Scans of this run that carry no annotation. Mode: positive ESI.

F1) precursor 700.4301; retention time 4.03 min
peaks = {700.428: 999, 570.440: 392, 177.091: 126, 537.383: 94, 482.262: 51, 409.331: 48, 371.211: 30, 338.344: 26, 264.095: 25, 659.303: 21, 665.506: 19, 537.454: 15, 403.308: 12, 392.294: 11, 659.268: 11, 385.300: 10, 682.564: 10, 219.176: 10, 227.132: 9, 553.444: 9, 399.242: 9, 537.174: 8, 133.064: 8}

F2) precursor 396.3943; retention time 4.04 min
peaks = {59.063: 999, 396.394: 187, 101.060: 186, 379.238: 74, 159.107: 71, 129.057: 67, 172.038: 60, 88.114: 56, 118.089: 41, 313.208: 35, 351.250: 24, 379.307: 23, 378.349: 23, 58.890: 21}

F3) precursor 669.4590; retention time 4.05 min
peaks = {219.174: 999, 440.316: 679, 303.289: 557, 440.280: 296, 396.261: 255, 423.323: 108, 596.379: 96, 405.375: 81, 59.063: 79, 203.125: 70, 396.393: 66, 423.279: 66, 396.307: 65, 423.247: 61, 231.157: 60, 423.395: 57, 396.337: 54, 540.326: 53, 347.247: 52, 395.259: 48, 387.367: 39, 279.105: 38, 413.264: 35, 440.490: 34, 405.303: 32, 313.203: 30, 396.217: 28, 351.224: 27}

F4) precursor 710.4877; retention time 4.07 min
peaks = {580.538: 999, 219.174: 648, 695.368: 494, 695.475: 422, 710.496: 400, 669.480: 350, 695.522: 286, 678.444: 105, 440.284: 98, 440.325: 76, 242.109: 63, 59.063: 57, 669.356: 56, 652.492: 34, 415.264: 32, 693.368: 31, 695.611: 30, 678.469: 29, 396.263: 28, 413.269: 26, 622.364: 24, 433.123: 23, 460.271: 23, 695.235: 23, 303.302: 22, 678.530: 22, 303.286: 22, 669.552: 21}

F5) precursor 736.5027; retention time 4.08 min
peaks = {580.541: 999, 710.494: 971, 695.356: 669, 695.465: 516, 695.522: 445, 669.478: 404, 678.452: 326, 219.174: 301, 710.435: 194, 413.269: 133, 669.445: 126, 669.341: 122, 695.587: 96, 710.551: 95, 693.373: 93, 440.292: 83, 396.273: 70, 669.386: 61, 710.377: 59, 440.336: 58, 710.626: 55, 184.073: 53, 59.062: 52, 301.144: 46, 710.576: 42, 415.218: 42, 577.509: 40, 414.271: 38}

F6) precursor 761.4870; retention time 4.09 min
peaks = {761.487: 999, 219.174: 781, 744.461: 104, 179.106: 42, 688.399: 36}

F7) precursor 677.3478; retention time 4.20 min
peaks = {371.315: 999, 677.349: 619, 429.237: 542, 59.062: 240, 259.191: 181, 429.371: 102, 388.335: 75, 350.339: 69, 338.342: 65, 429.352: 59, 241.180: 56, 429.322: 53, 429.285: 50, 429.201: 40, 412.356: 34, 388.233: 25, 388.367: 22, 579.548: 21}

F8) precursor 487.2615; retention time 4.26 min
peaks = {430.389: 999, 297.278: 151, 487.258: 146, 174.148: 112, 353.184: 43, 430.242: 25, 156.137: 23}

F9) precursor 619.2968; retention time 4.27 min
peaks = {430.388: 999, 619.295: 614, 487.261: 360, 353.188: 145, 297.280: 119, 589.282: 62, 174.147: 40, 487.377: 31, 323.179: 29, 563.238: 28, 117.007: 27, 430.242: 22}

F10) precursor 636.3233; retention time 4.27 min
peaks = {619.295: 999, 430.389: 206, 589.286: 102, 487.258: 73, 636.319: 62, 619.426: 36, 563.231: 31, 59.062: 27, 353.186: 21}

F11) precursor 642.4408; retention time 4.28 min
peaks = {619.294: 999, 636.450: 193, 589.285: 122, 430.391: 105, 636.328: 79, 625.415: 40, 491.343: 32, 487.262: 29, 619.432: 25, 563.225: 23, 357.268: 20}

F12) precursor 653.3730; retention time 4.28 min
peaks = {619.293: 999, 636.453: 188, 447.168: 93, 625.410: 87, 642.487: 83, 491.335: 80, 642.435: 76, 636.338: 61, 589.285: 58, 430.386: 58, 642.292: 54, 642.527: 44, 487.265: 41, 391.101: 36, 357.262: 36, 473.324: 30, 563.238: 29, 636.314: 28, 59.062: 26, 353.187: 25, 211.205: 20}

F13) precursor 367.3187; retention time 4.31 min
peaks = {326.342: 999, 88.113: 379, 309.227: 171, 367.315: 151, 89.116: 123, 284.296: 43, 322.310: 31, 326.248: 24, 285.171: 20}

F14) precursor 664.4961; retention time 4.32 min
peaks = {326.342: 999, 664.490: 706, 367.259: 644, 367.322: 639, 367.357: 295, 309.229: 188, 88.114: 140, 322.311: 124, 367.203: 68, 367.179: 63, 647.411: 52, 284.293: 47, 280.098: 45, 386.350: 43, 326.187: 40, 279.161: 37, 149.025: 29, 349.351: 28, 647.449: 26, 350.228: 25, 132.141: 24, 326.233: 23, 326.311: 23, 279.098: 22}

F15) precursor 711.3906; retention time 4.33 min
peaks = {711.393: 999, 664.490: 764, 326.342: 337, 367.322: 175, 367.270: 149, 59.064: 123, 367.362: 100, 367.247: 79, 664.384: 67, 309.229: 59, 647.556: 37, 664.572: 34, 413.276: 27, 350.209: 26, 664.353: 25, 664.591: 23, 647.376: 22, 367.201: 20, 284.299: 20, 322.310: 18, 331.338: 17, 367.169: 17, 694.504: 17, 301.137: 17, 274.175: 16, 327.341: 15}

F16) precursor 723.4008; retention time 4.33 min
peaks = {711.391: 999, 723.400: 748, 664.489: 225, 711.543: 169, 326.343: 126, 367.317: 115, 59.064: 99, 664.517: 84, 367.263: 63, 367.362: 60, 664.398: 54, 219.174: 46, 664.569: 29, 538.011: 28, 433.377: 26, 608.500: 23, 711.487: 22, 301.138: 22, 711.622: 21}

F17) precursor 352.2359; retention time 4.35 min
peaks = {338.342: 999, 312.327: 971, 324.326: 333, 74.098: 170, 321.318: 145, 338.219: 72, 352.234: 60, 289.205: 53, 303.301: 47, 256.267: 47, 115.075: 40, 324.176: 28, 175.138: 27, 307.212: 27, 135.114: 26, 59.063: 25, 149.131: 24, 87.045: 23}

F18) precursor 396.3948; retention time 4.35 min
peaks = {338.344: 999, 312.325: 921, 366.266: 669, 59.062: 661, 324.326: 350, 279.090: 162, 101.059: 149, 352.273: 145, 352.204: 103, 338.274: 83, 352.350: 80, 352.249: 75, 321.309: 75, 159.066: 72, 352.231: 72, 366.216: 72, 335.203: 69, 289.209: 59, 366.158: 57, 321.326: 52, 219.056: 52, 279.105: 46, 366.137: 43, 175.134: 40, 379.229: 39, 338.229: 37, 324.272: 36, 303.301: 35}

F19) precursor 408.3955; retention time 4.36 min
peaks = {149.023: 999, 391.286: 388, 167.034: 173, 338.341: 132, 366.266: 114, 279.161: 101, 312.323: 89, 396.258: 70, 405.309: 36, 113.133: 34, 391.350: 33, 71.087: 32, 405.290: 32, 195.124: 30, 57.072: 29, 261.150: 24, 396.307: 22}

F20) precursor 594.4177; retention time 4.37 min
peaks = {301.142: 999, 391.289: 150, 223.062: 123, 299.062: 98, 579.308: 77, 225.041: 74, 119.088: 74, 521.128: 71, 577.402: 56, 419.314: 55, 338.344: 47, 579.517: 45, 579.455: 42, 579.548: 38, 419.344: 35, 287.161: 34, 579.276: 34, 579.403: 32, 399.350: 29, 149.023: 28, 391.342: 26, 416.299: 25, 419.229: 23, 366.268: 23, 538.147: 22}

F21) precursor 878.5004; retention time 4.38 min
peaks = {878.499: 999, 693.489: 866, 301.142: 568, 594.469: 321, 391.289: 86, 299.060: 66, 579.299: 65, 223.063: 43, 579.533: 33, 366.262: 31, 521.116: 30, 579.411: 28, 577.394: 25, 419.325: 24, 225.042: 24, 579.557: 19, 538.378: 18}

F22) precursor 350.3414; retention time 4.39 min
peaks = {149.023: 999, 151.028: 496, 350.342: 480, 150.027: 341, 207.090: 75, 281.164: 41, 281.184: 36, 206.091: 30, 112.076: 30, 154.116: 29, 151.098: 26, 205.087: 25, 86.098: 24, 279.154: 23, 333.303: 21}

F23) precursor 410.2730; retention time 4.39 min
peaks = {350.341: 999, 149.023: 519, 151.027: 261, 150.026: 215, 132.136: 89, 207.086: 64, 393.284: 60, 115.076: 49, 59.056: 41, 350.258: 39, 168.039: 35, 206.092: 33, 169.044: 30, 205.089: 27, 154.122: 26, 101.062: 25, 279.167: 23}

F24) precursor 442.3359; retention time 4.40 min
peaks = {350.344: 999, 442.338: 374, 425.311: 364, 424.294: 346, 410.270: 220, 149.024: 166, 151.030: 134, 59.051: 117, 239.150: 99, 150.026: 99, 175.130: 95, 425.399: 89, 410.317: 83, 393.295: 82, 233.172: 76, 424.252: 71, 117.095: 65, 407.374: 61, 424.354: 58, 424.385: 58, 410.295: 57, 425.366: 54, 281.156: 51, 123.124: 48, 88.112: 48, 291.211: 44, 280.155: 44, 266.996: 43}

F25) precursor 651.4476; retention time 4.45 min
peaks = {651.451: 999, 198.087: 826, 416.254: 713, 219.174: 539, 380.275: 372, 634.425: 153, 380.228: 148, 251.049: 125, 130.024: 108, 195.122: 67, 380.338: 65, 313.140: 64, 149.022: 63, 279.165: 47, 363.203: 46, 279.091: 43, 314.337: 41, 363.325: 37, 261.101: 36, 338.360: 33, 261.116: 33, 363.305: 30, 301.149: 30, 380.361: 23, 634.458: 23, 345.225: 22, 339.343: 22, 191.132: 21}

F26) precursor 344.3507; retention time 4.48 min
peaks = {340.346: 999, 344.346: 714, 327.078: 124, 337.213: 124, 323.322: 106, 321.315: 83, 305.311: 75, 340.290: 29, 337.145: 29, 150.133: 26, 337.342: 24, 153.066: 23, 340.224: 23, 250.993: 23, 251.044: 22, 327.195: 21, 321.227: 21}

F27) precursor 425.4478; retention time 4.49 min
peaks = {360.323: 999, 338.342: 395, 88.113: 179, 376.297: 61, 321.309: 29, 163.076: 28, 344.356: 23, 303.305: 23}

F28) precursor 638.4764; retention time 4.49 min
peaks = {621.312: 999, 360.324: 198, 301.142: 108, 338.342: 60, 619.294: 42, 377.089: 35, 638.479: 22}

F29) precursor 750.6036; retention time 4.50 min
peaks = {621.307: 999, 360.324: 438, 413.263: 424, 638.339: 199, 677.334: 92, 677.484: 62, 339.343: 56, 340.347: 44, 750.606: 43, 619.289: 40, 697.497: 36, 338.342: 33, 377.097: 29, 301.140: 28, 677.691: 26, 680.441: 26, 624.408: 25, 677.441: 22, 638.458: 21}

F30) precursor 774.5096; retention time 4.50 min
peaks = {621.309: 999, 413.266: 857, 360.325: 354, 638.333: 167, 184.073: 124, 750.586: 81, 750.518: 56, 677.317: 52, 338.343: 47, 677.501: 44, 301.140: 36, 677.381: 35, 750.621: 35, 697.498: 33, 697.530: 33, 677.343: 32, 677.686: 31, 377.100: 30, 638.480: 29, 750.431: 25, 680.429: 25, 697.676: 24, 339.344: 23, 697.588: 23}

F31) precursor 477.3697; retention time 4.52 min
peaks = {451.376: 999, 417.158: 255, 335.176: 132, 361.097: 84, 279.114: 73, 411.383: 65, 271.204: 47, 305.032: 39, 419.318: 36, 223.048: 32, 477.373: 29, 215.142: 22}

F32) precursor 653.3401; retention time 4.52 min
peaks = {653.336: 999, 451.376: 954, 417.160: 412, 335.177: 212, 361.098: 166, 447.172: 121, 279.113: 121, 271.206: 84, 223.051: 79, 305.032: 73, 215.142: 55, 411.383: 51, 391.104: 44, 419.170: 41, 241.061: 31, 419.313: 28, 353.182: 26, 383.197: 24, 477.378: 23, 243.175: 20, 213.164: 19}

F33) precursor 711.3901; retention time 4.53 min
peaks = {708.417: 999, 708.495: 667, 711.391: 402, 653.337: 158, 690.484: 55, 184.073: 52, 451.379: 34, 59.063: 34}

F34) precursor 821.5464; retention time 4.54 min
peaks = {786.508: 999, 821.543: 998, 711.392: 706, 708.416: 659, 350.172: 550, 708.498: 532, 568.336: 438, 219.174: 250, 653.336: 118, 804.515: 88, 711.503: 56, 690.485: 28, 451.375: 27, 512.275: 20}

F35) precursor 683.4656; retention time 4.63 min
peaks = {679.363: 999, 623.315: 658, 622.313: 110, 567.252: 104, 511.191: 103, 510.186: 76, 566.249: 40, 683.463: 35, 621.311: 31, 509.183: 21, 455.127: 21, 336.181: 20}

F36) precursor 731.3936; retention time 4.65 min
peaks = {621.312: 999, 722.430: 899, 509.184: 162, 565.246: 83, 694.401: 73, 731.387: 33, 453.124: 33, 433.154: 25, 579.529: 25, 722.364: 24, 111.092: 21, 335.179: 21}

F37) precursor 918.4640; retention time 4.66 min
peaks = {902.497: 999, 918.467: 267, 717.485: 220, 503.186: 132, 623.316: 55, 695.505: 55, 831.429: 50, 815.465: 49, 622.319: 46, 207.998: 42, 621.312: 29, 640.342: 27, 639.340: 25}

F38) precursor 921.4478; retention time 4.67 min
peaks = {902.495: 999, 918.464: 681, 643.290: 457, 503.184: 400, 921.451: 314, 623.318: 191, 622.314: 163, 717.488: 157, 831.424: 131, 301.143: 102, 621.314: 71, 640.343: 55, 695.504: 50, 639.342: 49, 815.461: 33, 521.196: 24, 638.331: 24, 566.256: 22, 567.254: 20}

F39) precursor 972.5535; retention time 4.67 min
peaks = {643.288: 999, 902.498: 727, 918.470: 553, 921.450: 550, 695.502: 238, 503.190: 194, 301.143: 150, 622.312: 136, 623.318: 131, 831.432: 121, 621.310: 76, 717.489: 64, 352.355: 45, 639.340: 40, 351.349: 34, 955.541: 26, 815.469: 25, 640.358: 24, 955.512: 24, 640.328: 23, 638.328: 21, 350.345: 20}

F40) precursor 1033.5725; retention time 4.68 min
peaks = {643.294: 999, 902.500: 594, 695.503: 473, 1033.574: 432, 918.471: 363, 921.453: 358, 413.266: 237, 503.190: 127, 622.319: 119, 972.576: 95, 621.317: 95, 301.140: 84, 717.494: 70, 921.406: 62, 972.529: 58, 972.637: 50, 352.350: 49, 955.547: 49, 623.322: 47, 922.031: 45, 831.425: 41, 639.345: 40, 350.341: 36, 640.337: 33, 972.698: 31, 921.547: 30, 955.577: 23, 638.330: 22}

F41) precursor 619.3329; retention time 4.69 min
peaks = {149.023: 999, 419.318: 799, 338.342: 296, 275.169: 212, 293.178: 155, 167.030: 103, 337.313: 86, 321.318: 79, 419.354: 42, 355.234: 35, 121.029: 29, 163.155: 24, 401.326: 23, 355.107: 21}

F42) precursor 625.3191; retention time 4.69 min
peaks = {625.320: 999, 419.318: 494, 149.023: 276, 338.342: 198, 513.198: 174, 512.197: 97, 337.312: 69, 565.237: 62, 569.276: 61, 293.175: 59, 456.129: 47, 568.255: 43, 509.192: 40, 457.144: 39, 455.137: 35, 223.056: 34, 281.128: 34, 512.173: 33, 321.322: 31, 355.255: 31, 337.183: 30, 569.242: 30, 513.175: 29, 511.194: 29, 275.176: 27, 619.440: 25, 272.218: 24, 226.060: 22}

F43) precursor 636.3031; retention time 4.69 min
peaks = {625.323: 999, 419.312: 218, 513.199: 132, 569.257: 104, 512.195: 83, 338.341: 81, 149.023: 72, 568.266: 50, 223.051: 48, 565.243: 48, 509.182: 44, 565.269: 36, 293.178: 35, 619.441: 35, 457.139: 33, 569.292: 33, 224.053: 31, 338.194: 30, 624.322: 29, 400.077: 27, 436.163: 27, 215.142: 25, 226.061: 25, 280.118: 25, 435.159: 21, 275.167: 21, 225.061: 21, 619.311: 21}

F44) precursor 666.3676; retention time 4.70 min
peaks = {659.267: 999, 666.367: 619, 621.307: 322, 625.322: 238, 565.247: 50, 419.318: 43, 513.194: 32, 509.184: 32, 512.191: 27}

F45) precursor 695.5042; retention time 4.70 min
peaks = {695.503: 999, 659.264: 429, 666.369: 395, 621.308: 252, 625.322: 102, 580.542: 60, 74.098: 34, 509.188: 34, 565.249: 32, 419.316: 19, 131.086: 15, 512.192: 14, 453.118: 12, 569.258: 11, 145.100: 10, 133.101: 10}

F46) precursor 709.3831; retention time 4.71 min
peaks = {88.114: 999, 89.117: 223, 621.311: 118, 707.162: 51, 695.507: 35}

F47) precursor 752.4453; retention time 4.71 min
peaks = {709.420: 999, 132.139: 375, 708.418: 187, 738.417: 110, 621.307: 33}

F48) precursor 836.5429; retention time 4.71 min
peaks = {709.419: 999, 752.445: 238, 132.138: 161, 708.412: 150, 836.541: 80, 738.416: 65, 361.272: 41, 651.540: 37, 621.308: 29, 337.277: 23, 708.451: 23, 738.374: 23}

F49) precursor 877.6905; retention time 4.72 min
peaks = {709.417: 999, 752.441: 241, 708.412: 167, 836.545: 164, 651.537: 161, 361.270: 89, 738.426: 69, 385.276: 47, 738.403: 44, 621.301: 39, 836.419: 32, 708.447: 32, 621.326: 31, 337.274: 30, 132.139: 28, 752.519: 28, 693.477: 22, 801.479: 20}

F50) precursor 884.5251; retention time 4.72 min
peaks = {884.524: 999, 709.418: 719, 699.513: 548, 697.506: 295, 698.514: 163, 752.441: 153, 708.413: 108, 651.534: 89, 836.551: 78, 385.276: 69, 621.316: 64, 738.410: 54, 695.493: 41, 696.506: 35, 361.274: 30, 337.275: 28, 695.524: 27, 693.495: 26, 738.445: 26, 878.487: 22, 622.310: 20, 877.497: 19, 708.457: 17, 877.568: 15, 573.301: 15}

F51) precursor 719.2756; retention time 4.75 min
peaks = {719.280: 999, 702.216: 552, 355.072: 245, 371.102: 237, 429.091: 188, 445.121: 178, 359.030: 136, 299.063: 79, 667.176: 76, 99.093: 56, 643.293: 46, 285.011: 39, 702.506: 39, 644.306: 38, 297.086: 36, 223.064: 34, 373.079: 29, 184.074: 25, 441.299: 21, 519.138: 16, 677.277: 15, 58.068: 14, 225.041: 14, 447.101: 12, 695.275: 11, 403.121: 11}

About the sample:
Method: QTOF positive mode
Run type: pooled QC
Data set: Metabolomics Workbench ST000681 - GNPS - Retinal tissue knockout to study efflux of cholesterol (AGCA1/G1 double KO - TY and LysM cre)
